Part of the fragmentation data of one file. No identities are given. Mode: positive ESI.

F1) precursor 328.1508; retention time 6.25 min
| m/z | rel. int. |
|---|---|
| 95.0452 | 248 |
| 95.0514 | 291 |
| 95.0576 | 200 |
| 97.0619 | 297 |
| 97.0681 | 277 |
| 97.0994 | 200 |
| 107.0811 | 388 |
| 107.0877 | 500 |
| 107.0943 | 331 |
| 109.0551 | 500 |
| 109.0618 | 999 |
| 109.0684 | 973 |
| 109.0750 | 442 |
| 137.0708 | 231 |

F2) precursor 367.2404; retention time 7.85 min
| m/z | rel. int. |
|---|---|
| 105.0731 | 503 |
| 107.0811 | 627 |
| 107.0877 | 890 |
| 107.0943 | 583 |
| 119.0778 | 620 |
| 119.0847 | 649 |
| 133.0924 | 489 |
| 133.0997 | 999 |
| 133.1071 | 919 |
| 135.0780 | 605 |
| 135.0854 | 496 |
| 177.1150 | 737 |
| 177.1235 | 773 |
| 177.1319 | 547 |

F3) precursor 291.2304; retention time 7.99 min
| m/z | rel. int. |
|---|---|
| 95.0762 | 185 |
| 95.0824 | 221 |
| 105.0666 | 999 |
| 107.0811 | 692 |
| 109.0618 | 209 |
| 109.1016 | 253 |
| 119.0847 | 879 |
| 121.0960 | 716 |
| 129.0788 | 260 |
| 133.0997 | 879 |
| 135.1149 | 221 |
| 147.1152 | 435 |
| 161.1300 | 197 |
| 171.1151 | 215 |

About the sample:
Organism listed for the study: Fungi
Mass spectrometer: micrOTOF
Preparation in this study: Crude extracts of fungal pure cultures analysed by UPLC-HR-ESI-MS/MS on a micrOTOF instrument.
Material: crude extract of pure culture
Setting: root endosphere of plants, Europe
Method: UPLC-HR-ESI-MS/MS micrOTOF
Dataset: Metabolomics-based chemotaxonomy of root endophytic fungi - UPLC-HR-ESI-MS/MS dataset
